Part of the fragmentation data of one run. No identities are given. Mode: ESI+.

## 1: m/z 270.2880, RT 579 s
70.068; 39 / 81.075; 61 / 83.089; 34 /
85.068; 41 / 86.066; 36 / 87.065; 34 /
88.078; 230 / 89.083; 42 / 95.088; 128 /
96.089; 105 / 96.099; 47 / 98.096; 41 /
100.086; 97 / 102.096; 279 / 103.102; 92 /
107.063; 58 / 110.097; 69 / 116.112; 335 /
119.088; 41 / 121.104; 41 / 123.079; 36 /
130.128; 42 / 137.980; 88 / 149.093; 44 /
157.107; 44 / 186.186; 41 / 252.273; 39 /
270.291; 1000

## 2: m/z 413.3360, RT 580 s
72.086; 57 / 81.073; 57 / 88.022; 48 /
101.020; 48 / 101.040; 48 / 116.060; 463 /
128.150; 46 / 152.117; 57 / 155.092; 51 /
157.107; 46 / 166.970; 57 / 169.103; 95 /
173.101; 57 / 218.108; 53 / 256.879; 48 /
340.851; 206 / 369.317; 51 / 406.025; 51 /
413.335; 1000

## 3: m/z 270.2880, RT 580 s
71.048; 220 / 85.103; 50 / 86.106; 49 /
87.069; 58 / 88.084; 155 / 91.057; 58 /
93.069; 78 / 95.091; 93 / 97.106; 52 /
98.100; 60 / 102.094; 346 / 103.098; 52 /
106.102; 45 / 109.065; 49 / 116.105; 49 /
130.132; 47 / 145.929; 54 / 154.081; 43 /
157.083; 41 / 182.090; 41 / 186.182; 82 /
210.967; 49 / 242.112; 45 / 244.179; 43 /
251.128; 47 / 254.293; 116 / 257.124; 43 /
270.288; 1000

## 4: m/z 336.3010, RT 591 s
69.078; 167 / 72.049; 596 / 77.039; 115 /
81.075; 346 / 82.076; 175 / 83.089; 194 /
91.059; 416 / 93.073; 259 / 95.051; 212 /
95.090; 1000 / 99.084; 160 / 105.072; 175 /
107.091; 318 / 109.069; 387 / 109.106; 109 /
116.065; 115 / 119.088; 212 / 121.102; 163 /
121.116; 105 / 125.102; 164 / 133.107; 203 /
137.098; 111 / 137.142; 111 / 149.136; 113 /
154.082; 115 / 165.132; 464 / 276.903; 265 /
292.247; 156

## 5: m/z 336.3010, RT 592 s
69.073; 167 / 71.092; 176 / 72.050; 273 /
77.044; 176 / 79.052; 276 / 79.061; 309 /
81.073; 575 / 91.058; 273 / 93.073; 721 /
94.068; 181 / 95.089; 1000 / 97.107; 288 /
105.071; 219 / 107.062; 207 / 107.088; 165 /
109.068; 320 / 109.107; 230 / 110.110; 149 /
119.088; 207 / 131.093; 313 / 133.109; 151 /
135.122; 160 / 147.117; 279 / 153.132; 169 /
165.130; 291 / 189.181; 266 / 254.157; 165 /
276.907; 291

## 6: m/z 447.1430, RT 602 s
105.075; 93 / 107.092; 69 / 119.093; 77 /
121.107; 83 / 133.107; 61 / 157.108; 90 /
224.965; 76 / 225.962; 93 / 251.952; 95 /
252.960; 100 / 291.981; 116 / 292.984; 455 /
293.991; 243 / 305.991; 378 / 306.998; 97 /
314.026; 75 / 320.008; 74 / 334.023; 287 /
348.041; 190 / 364.113; 84 / 368.385; 81 /
390.089; 1000 / 391.092; 255 / 392.078; 95 /
392.099; 72 / 406.121; 190 / 407.120; 62 /
413.170; 72

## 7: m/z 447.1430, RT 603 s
105.074; 115 / 133.107; 87 / 143.092; 54 /
145.109; 55 / 155.092; 47 / 168.967; 56 /
224.967; 66 / 250.948; 70 / 251.957; 115 /
252.961; 120 / 291.977; 126 / 292.983; 481 /
293.994; 176 / 305.994; 420 / 307.989; 55 /
320.008; 108 / 334.022; 164 / 335.021; 76 /
348.042; 86 / 364.108; 131 / 388.110; 46 /
390.086; 1000 / 390.938; 55 / 391.091; 206 /
392.085; 100 / 406.119; 144 / 407.127; 99 /
413.167; 65

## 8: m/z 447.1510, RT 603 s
91.057; 100 / 93.071; 60 / 105.073; 160 /
107.091; 67 / 145.108; 101 / 159.119; 74 /
169.105; 77 / 169.977; 76 / 183.125; 81 /
220.992; 120 / 224.967; 68 / 251.953; 107 /
252.958; 269 / 291.973; 199 / 292.984; 475 /
293.985; 113 / 294.984; 97 / 305.991; 410 /
320.009; 261 / 334.020; 167 / 342.089; 62 /
348.036; 156 / 364.114; 236 / 390.090; 1000 /
391.090; 255 / 392.080; 174 / 406.124; 227 /
413.161; 178

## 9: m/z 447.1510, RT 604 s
91.057; 90 / 105.076; 112 / 119.088; 84 /
169.981; 65 / 171.120; 63 / 206.995; 73 /
220.986; 81 / 232.009; 70 / 251.956; 65 /
252.963; 118 / 266.981; 70 / 291.976; 86 /
292.983; 543 / 293.991; 234 / 294.990; 60 /
305.992; 520 / 306.998; 138 / 307.986; 80 /
320.010; 105 / 334.025; 164 / 335.030; 103 /
348.042; 241 / 364.107; 181 / 390.088; 1000 /
391.092; 301 / 392.086; 138 / 406.117; 174 /
407.117; 74

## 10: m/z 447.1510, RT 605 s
93.075; 65 / 95.090; 60 / 105.078; 65 /
113.883; 62 / 133.107; 133 / 211.153; 63 /
224.971; 57 / 250.948; 62 / 251.956; 60 /
252.957; 125 / 292.982; 442 / 293.986; 276 /
294.980; 54 / 305.995; 400 / 307.992; 131 /
320.009; 77 / 334.023; 177 / 347.820; 74 /
348.044; 151 / 364.100; 137 / 365.107; 62 /
390.089; 1000 / 391.089; 208 / 392.080; 59 /
398.389; 62 / 406.120; 143 / 413.166; 138 /
431.135; 54

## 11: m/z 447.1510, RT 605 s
91.058; 150 / 95.089; 82 / 105.073; 141 /
107.089; 122 / 117.077; 67 / 131.092; 108 /
145.105; 111 / 157.106; 90 / 159.123; 150 /
169.102; 79 / 211.160; 90 / 250.945; 82 /
252.969; 138 / 291.969; 75 / 292.987; 321 /
293.992; 187 / 294.983; 157 / 305.986; 326 /
314.040; 86 / 334.023; 246 / 348.035; 152 /
364.116; 73 / 390.091; 1000 / 391.089; 227 /
392.082; 73 / 406.113; 119 / 407.131; 97 /
413.166; 70

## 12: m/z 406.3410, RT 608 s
109.104; 79 / 115.062; 281 / 133.071; 79 /
139.964; 216 / 147.119; 81 / 169.979; 249 /
179.131; 81 / 208.991; 81 / 223.139; 173 /
234.022; 115 / 243.221; 160 / 251.941; 169 /
252.960; 169 / 253.006; 110 / 264.980; 85 /
278.990; 204 / 291.968; 321 / 291.985; 100 /
292.985; 1000 / 293.983; 177 / 294.979; 164 /
305.993; 647 / 306.993; 112 / 320.010; 146 /
328.139; 135 / 334.024; 366 / 348.035; 191 /
390.087; 939

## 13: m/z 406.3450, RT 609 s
97.108; 58 / 118.070; 54 / 169.961; 81 /
176.044; 51 / 183.121; 79 / 207.000; 135 /
220.995; 134 / 222.950; 134 / 232.009; 186 /
250.195; 51 / 251.958; 253 / 252.964; 302 /
254.941; 107 / 262.052; 72 / 262.978; 90 /
291.970; 93 / 292.988; 775 / 293.092; 51 /
293.975; 55 / 294.006; 362 / 305.995; 1000 /
306.986; 136 / 321.077; 54 / 334.021; 105 /
349.022; 185 / 390.090; 232 / 391.091; 54 /
391.117; 60

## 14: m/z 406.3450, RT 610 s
93.075; 117 / 98.012; 77 / 141.982; 164 /
145.109; 69 / 169.978; 209 / 178.976; 69 /
185.959; 74 / 220.992; 103 / 225.985; 67 /
226.981; 73 / 238.986; 73 / 250.951; 154 /
251.960; 74 / 252.972; 71 / 264.992; 86 /
275.986; 110 / 291.958; 261 / 291.984; 186 /
292.984; 856 / 293.989; 78 / 300.037; 77 /
305.993; 337 / 306.995; 126 / 320.005; 211 /
334.019; 176 / 348.041; 243 / 367.213; 91 /
390.085; 1000

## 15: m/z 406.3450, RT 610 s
88.959; 135 / 100.957; 97 / 125.963; 97 /
139.964; 139 / 141.986; 148 / 168.969; 95 /
169.978; 173 / 206.997; 247 / 220.012; 164 /
220.992; 177 / 226.978; 131 / 232.007; 409 /
235.009; 115 / 250.954; 93 / 251.956; 93 /
252.970; 321 / 262.979; 141 / 268.143; 128 /
291.974; 128 / 292.982; 987 / 293.986; 207 /
305.994; 1000 / 320.001; 109 / 334.010; 137 /
334.045; 99 / 348.031; 113 / 348.047; 505 /
390.088; 589

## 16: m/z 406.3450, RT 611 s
139.970; 101 / 168.974; 94 / 178.982; 84 /
197.146; 85 / 220.992; 216 / 221.943; 194 /
223.133; 104 / 232.006; 104 / 233.018; 119 /
248.003; 116 / 251.953; 136 / 252.962; 367 /
262.048; 82 / 262.969; 115 / 275.975; 92 /
291.973; 294 / 292.987; 971 / 293.997; 112 /
294.995; 157 / 305.995; 333 / 307.000; 173 /
319.995; 152 / 334.024; 277 / 348.042; 113 /
350.034; 143 / 362.093; 87 / 390.092; 1000 /
391.094; 222

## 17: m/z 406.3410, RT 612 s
95.089; 54 / 140.978; 128 / 141.984; 50 /
168.973; 51 / 169.981; 117 / 220.991; 224 /
222.949; 122 / 224.965; 60 / 238.983; 142 /
250.944; 157 / 251.960; 87 / 252.966; 153 /
260.090; 143 / 274.885; 58 / 291.976; 155 /
292.972; 123 / 292.987; 542 / 293.996; 168 /
294.991; 85 / 305.997; 479 / 320.011; 127 /
323.078; 63 / 323.102; 89 / 334.025; 309 /
348.041; 178 / 390.087; 1000 / 391.094; 92 /
392.085; 56

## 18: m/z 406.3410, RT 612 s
111.031; 102 / 141.984; 248 / 169.982; 204 /
220.992; 363 / 221.115; 125 / 223.125; 99 /
224.965; 94 / 232.008; 89 / 249.062; 96 /
250.952; 165 / 251.958; 229 / 252.966; 239 /
262.973; 157 / 281.029; 91 / 291.978; 282 /
292.985; 1000 / 293.989; 165 / 305.994; 759 /
320.007; 450 / 323.084; 120 / 334.023; 282 /
334.896; 200 / 348.036; 219 / 349.043; 352 /
350.039; 87 / 390.089; 962 / 391.088; 94 /
392.078; 89

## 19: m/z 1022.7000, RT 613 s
86.102; 598 / 130.056; 155 / 185.171; 216 /
199.189; 709 / 201.130; 400 / 209.197; 264 /
215.112; 161 / 227.185; 1000 / 229.125; 490 /
245.197; 254 / 328.196; 620 / 338.242; 723 /
342.213; 352 / 356.257; 822 / 357.251; 296 /
395.278; 373 / 396.265; 230 / 405.324; 162 /
441.283; 846 / 442.290; 172 / 451.325; 557 /
452.331; 178 / 469.340; 899 / 509.352; 217 /
555.435; 159 / 564.411; 164 / 582.431; 386 /
685.462; 250

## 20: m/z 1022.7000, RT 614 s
86.100; 492 / 199.186; 729 / 200.171; 193 /
201.130; 633 / 226.225; 174 / 227.183; 952 /
229.125; 387 / 245.196; 279 / 283.211; 226 /
326.246; 182 / 328.197; 785 / 338.244; 974 /
339.249; 193 / 342.214; 526 / 356.259; 1000 /
395.277; 161 / 397.256; 172 / 413.285; 309 /
423.275; 152 / 441.286; 661 / 442.286; 263 /
451.326; 387 / 455.304; 262 / 469.340; 849 /
564.428; 293 / 582.430; 450 / 685.473; 442 /
686.478; 252

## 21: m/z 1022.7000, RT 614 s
86.101; 442 / 199.187; 460 / 201.130; 446 /
202.140; 139 / 226.223; 147 / 227.182; 815 /
228.196; 169 / 229.127; 328 / 245.193; 210 /
267.254; 145 / 283.171; 159 / 297.198; 131 /
328.199; 395 / 338.242; 707 / 339.241; 133 /
342.218; 242 / 356.253; 1000 / 360.220; 130 /
395.279; 282 / 405.317; 162 / 441.283; 573 /
451.328; 280 / 455.302; 154 / 469.339; 663 /
554.368; 124 / 564.421; 128 / 582.428; 342 /
685.464; 374

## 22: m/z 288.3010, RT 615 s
57.079; 149 / 67.054; 81 / 70.069; 279 /
83.066; 55 / 88.081; 1000 / 93.049; 68 /
105.036; 51 / 106.090; 349 / 109.105; 47 /
117.070; 47 / 125.074; 92 / 136.069; 60 /
137.975; 47 / 156.993; 66 / 157.043; 55 /
158.966; 47 / 182.020; 87 / 199.036; 47 /
218.079; 47 / 232.134; 98 / 251.047; 64 /
270.289; 104 / 271.298; 47

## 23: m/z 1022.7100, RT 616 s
86.100; 457 / 130.055; 159 / 199.189; 579 /
201.132; 375 / 215.111; 154 / 227.184; 1000 /
229.126; 425 / 245.188; 175 / 283.211; 160 /
320.230; 154 / 328.198; 557 / 328.244; 171 /
338.244; 625 / 339.237; 192 / 342.211; 321 /
356.254; 746 / 357.258; 179 / 395.270; 192 /
441.292; 684 / 451.328; 416 / 459.303; 168 /
469.341; 783 / 564.427; 162 / 582.431; 423 /
667.456; 196 / 681.493; 196 / 685.466; 279 /
905.629; 194

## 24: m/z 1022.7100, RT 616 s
86.101; 572 / 199.189; 559 / 201.131; 389 /
213.166; 164 / 226.229; 147 / 227.185; 1000 /
229.127; 837 / 245.196; 190 / 283.211; 211 /
296.204; 204 / 328.201; 415 / 328.254; 170 /
338.245; 692 / 342.224; 497 / 352.196; 146 /
356.257; 561 / 395.280; 232 / 441.288; 677 /
451.329; 360 / 469.320; 210 / 469.343; 709 /
471.288; 205 / 509.348; 176 / 518.413; 208 /
554.359; 158 / 582.429; 393 / 685.462; 244 /
909.605; 170

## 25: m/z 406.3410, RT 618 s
115.939; 236 / 119.089; 163 / 136.066; 254 /
141.984; 130 / 164.110; 197 / 168.975; 281 /
196.988; 121 / 207.003; 130 / 217.979; 239 /
220.992; 184 / 224.958; 249 / 237.184; 116 /
250.949; 160 / 251.964; 123 / 285.271; 99 /
291.979; 138 / 292.984; 1000 / 293.994; 355 /
305.993; 562 / 306.997; 256 / 318.121; 167 /
320.010; 135 / 323.082; 99 / 334.024; 187 /
336.024; 96 / 348.056; 599 / 382.801; 195 /
390.087; 450

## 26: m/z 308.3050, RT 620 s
72.049; 1000 / 72.102; 45 / 73.043; 67 /
83.051; 48 / 83.091; 37 / 84.091; 33 /
95.090; 275 / 100.082; 281 / 105.073; 95 /
109.109; 131 / 110.106; 54 / 110.114; 54 /
114.097; 284 / 119.155; 39 / 128.110; 36 /
130.074; 49 / 164.035; 53 / 169.110; 36 /
198.195; 53 / 209.883; 37 / 212.216; 35 /
221.231; 35 / 225.893; 60 / 226.244; 36 /
227.891; 107 / 238.910; 48 / 252.918; 36 /
291.154; 44

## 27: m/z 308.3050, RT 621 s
67.058; 67 / 72.047; 1000 / 81.074; 118 /
93.076; 56 / 100.082; 77 / 105.073; 46 /
106.078; 84 / 114.096; 96 / 121.105; 35 /
123.087; 37 / 123.126; 116 / 128.113; 46 /
142.133; 36 / 180.186; 37 / 209.882; 84 /
210.886; 55 / 227.892; 49 / 228.952; 74

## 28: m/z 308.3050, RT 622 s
69.074; 65 / 72.049; 1000 / 73.052; 64 /
79.058; 92 / 81.075; 171 / 91.061; 36 /
94.079; 43 / 95.092; 223 / 100.081; 169 /
107.090; 95 / 109.106; 64 / 112.119; 36 /
114.098; 38 / 119.092; 83 / 125.086; 40 /
128.118; 65 / 130.132; 73 / 147.122; 49 /
160.070; 46 / 169.150; 36 / 204.163; 36 /
207.880; 36 / 209.881; 323 / 222.115; 36 /
226.220; 42 / 227.892; 70 / 252.238; 103 /
258.155; 53

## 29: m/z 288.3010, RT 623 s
68.052; 60 / 70.071; 342 / 88.079; 1000 /
102.102; 98 / 106.090; 618 / 119.089; 68 /
132.980; 58 / 134.109; 63 / 140.074; 63 /
150.074; 78 / 161.114; 161 / 163.133; 63 /
187.073; 65 / 201.080; 58 / 270.280; 183 /
288.300; 482

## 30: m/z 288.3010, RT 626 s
55.021; 57 / 70.069; 314 / 85.101; 54 /
88.081; 698 / 102.098; 113 / 103.099; 120 /
105.047; 74 / 106.093; 1000 / 107.990; 59 /
108.074; 84 / 119.090; 54 / 134.086; 54 /
138.964; 115 / 139.125; 84 / 155.985; 81 /
156.083; 54 / 156.973; 81 / 158.960; 69 /
166.100; 69 / 171.091; 98 / 199.155; 57 /
204.098; 125 / 240.121; 54 / 244.270; 61 /
259.019; 54

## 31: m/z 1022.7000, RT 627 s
86.101; 440 / 154.159; 141 / 185.169; 150 /
199.188; 612 / 200.180; 173 / 201.131; 392 /
227.184; 980 / 229.127; 272 / 245.194; 285 /
283.206; 163 / 310.248; 171 / 326.253; 194 /
328.199; 607 / 338.242; 943 / 342.213; 431 /
356.254; 886 / 357.257; 176 / 395.279; 242 /
441.283; 1000 / 442.292; 186 / 451.330; 539 /
455.301; 172 / 469.343; 739 / 554.376; 160 /
564.424; 158 / 582.426; 409 / 583.433; 146 /
685.469; 451

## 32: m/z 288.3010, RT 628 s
70.070; 257 / 71.068; 160 / 86.071; 62 /
88.080; 733 / 102.097; 140 / 106.090; 1000 /
108.095; 67 / 123.090; 62 / 138.959; 65 /
138.975; 57 / 140.955; 60 / 174.112; 82 /
176.069; 67 / 178.074; 62 / 180.012; 57 /
210.889; 481 / 211.886; 60 / 216.097; 67 /
219.108; 57 / 222.060; 70 / 270.290; 130

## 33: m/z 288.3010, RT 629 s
70.069; 53 / 70.071; 123 / 70.078; 156 /
71.072; 173 / 71.090; 77 / 84.082; 62 /
88.081; 1000 / 106.092; 879 / 108.070; 54 /
120.946; 72 / 157.964; 77 / 160.131; 57 /
161.112; 62 / 162.061; 59 / 165.079; 91 /
169.181; 62 / 172.098; 119 / 191.091; 54 /
203.072; 62 / 217.137; 99 / 244.260; 57 /
263.156; 62 / 270.291; 64 / 271.279; 91 /
275.142; 67 / 288.297; 363

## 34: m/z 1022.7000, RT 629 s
86.100; 611 / 185.172; 229 / 199.188; 836 /
201.132; 506 / 227.183; 1000 / 229.127; 321 /
283.209; 137 / 326.255; 221 / 328.196; 618 /
338.242; 984 / 339.249; 202 / 342.215; 359 /
356.254; 783 / 357.254; 158 / 357.322; 192 /
395.278; 157 / 433.316; 148 / 441.286; 706 /
441.345; 293 / 451.327; 522 / 452.337; 152 /
455.297; 219 / 469.340; 521 / 509.343; 152 /
564.413; 194 / 582.432; 189 / 668.433; 136 /
685.467; 318

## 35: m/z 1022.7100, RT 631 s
86.100; 445 / 181.060; 138 / 199.188; 354 /
201.130; 342 / 227.181; 781 / 229.130; 264 /
269.195; 205 / 311.207; 258 / 328.192; 645 /
328.257; 164 / 338.243; 1000 / 342.214; 364 /
356.255; 553 / 357.316; 150 / 360.220; 348 /
365.264; 142 / 395.265; 178 / 396.258; 177 /
433.321; 147 / 439.218; 139 / 441.284; 424 /
451.332; 540 / 469.348; 784 / 470.347; 129 /
554.376; 145 / 564.421; 227 / 582.428; 192 /
685.479; 560

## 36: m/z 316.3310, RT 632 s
65.039; 76 / 70.073; 48 / 78.992; 50 /
88.080; 1000 / 90.083; 63 / 91.061; 69 /
93.065; 46 / 106.089; 226 / 145.079; 69 /
146.066; 113 / 146.101; 50 / 148.007; 113 /
148.081; 50 / 173.051; 73 / 181.102; 61 /
183.119; 48 / 219.880; 73 / 227.122; 48 /
233.905; 55 / 249.108; 57 / 260.903; 59 /
271.128; 50 / 271.175; 92 / 272.149; 48 /
273.314; 57 / 298.315; 102 / 298.329; 66 /
298.342; 48

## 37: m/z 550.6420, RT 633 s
296.342; 17 / 298.356; 144 / 299.361; 36 /
299.969; 5 / 408.948; 5 / 550.643; 1000

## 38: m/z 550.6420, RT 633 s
67.058; 6 / 95.086; 9 / 159.112; 9 /
251.189; 6 / 270.296; 7 / 296.346; 9 /
298.357; 180 / 299.363; 30 / 312.157; 6 /
348.036; 6 / 395.228; 6 / 474.159; 6 /
550.645; 1000

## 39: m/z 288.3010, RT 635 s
70.070; 259 / 83.047; 60 / 85.101; 40 /
88.078; 440 / 89.078; 45 / 102.091; 124 /
102.100; 130 / 106.091; 1000 / 107.064; 47 /
120.883; 38 / 135.009; 41 / 135.099; 57 /
138.957; 64 / 145.105; 38 / 155.085; 48 /
157.969; 105 / 165.074; 47 / 166.101; 83 /
185.012; 69 / 193.097; 69 / 203.181; 41 /
270.282; 78 / 271.283; 38 / 273.164; 41

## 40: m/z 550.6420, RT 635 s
207.043; 9 / 296.343; 8 / 298.357; 136 /
299.367; 15 / 550.645; 1000

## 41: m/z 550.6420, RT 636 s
168.203; 5 / 292.013; 8 / 296.336; 17 /
297.336; 11 / 298.356; 149 / 299.355; 32 /
300.363; 6 / 470.051; 5 / 535.967; 5 /
550.645; 1000

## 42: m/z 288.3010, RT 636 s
70.069; 96 / 85.113; 51 / 88.082; 1000 /
89.083; 145 / 102.098; 100 / 103.056; 53 /
106.091; 340 / 120.948; 73 / 123.091; 62 /
125.096; 51 / 132.052; 60 / 135.082; 51 /
143.092; 47 / 145.082; 47 / 148.090; 56 /
151.136; 51 / 157.967; 60 / 169.143; 79 /
178.973; 68 / 185.102; 109 / 189.029; 64 /
220.124; 64 / 223.962; 70 / 230.171; 60 /
244.276; 130 / 270.288; 105 / 286.283; 58 /
288.302; 393

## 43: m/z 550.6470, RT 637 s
253.123; 9 / 296.341; 19 / 298.357; 141 /
299.359; 33 / 492.038; 7 / 550.646; 1000

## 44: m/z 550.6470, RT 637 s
296.335; 10 / 298.357; 176 / 299.360; 32 /
550.644; 1000

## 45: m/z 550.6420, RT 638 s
207.038; 27 / 223.069; 6 / 265.026; 7 /
267.004; 21 / 281.063; 19 / 296.341; 22 /
297.342; 6 / 298.356; 175 / 299.358; 28 /
550.644; 1000

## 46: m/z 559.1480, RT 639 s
160.981; 5 / 209.048; 7 / 267.005; 13 /
343.029; 10 / 368.061; 5 / 382.262; 10 /
467.320; 7 / 501.304; 5 / 559.148; 1000

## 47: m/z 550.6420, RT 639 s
149.140; 7 / 207.041; 21 / 223.069; 15 /
225.048; 8 / 267.010; 26 / 268.988; 15 /
281.059; 25 / 296.332; 9 / 298.356; 164 /
299.362; 43 / 300.368; 6 / 355.085; 7 /
468.042; 9 / 550.645; 1000

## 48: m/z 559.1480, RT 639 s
377.166; 6 / 559.146; 1000

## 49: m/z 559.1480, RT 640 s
209.032; 8 / 520.342; 7 / 559.148; 1000

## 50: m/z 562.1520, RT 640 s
53.041; 29 / 79.055; 19 / 82.900; 17 /
95.088; 19 / 111.085; 19 / 117.071; 26 /
135.070; 26 / 177.172; 19 / 210.937; 16 /
217.950; 18 / 226.918; 21 / 249.992; 23 /
268.070; 31 / 299.283; 24 / 313.348; 19 /
343.857; 17 / 367.816; 40 / 368.681; 17 /
390.053; 54 / 421.335; 17 / 433.309; 17 /
506.326; 20 / 527.317; 84 / 545.342; 16 /
562.148; 1000

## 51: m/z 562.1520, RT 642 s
79.057; 71 / 92.065; 77 / 93.071; 77 /
95.087; 140 / 107.085; 63 / 109.106; 80 /
111.126; 69 / 163.163; 97 / 169.106; 66 /
173.104; 154 / 196.027; 66 / 230.111; 71 /
233.167; 77 / 242.147; 148 / 247.030; 74 /
253.116; 69 / 254.151; 71 / 256.967; 66 /
295.207; 140 / 319.281; 80 / 355.332; 77 /
365.953; 280 / 448.299; 77 / 463.479; 80 /
479.283; 66 / 480.801; 71 / 534.555; 71 /
562.152; 1000
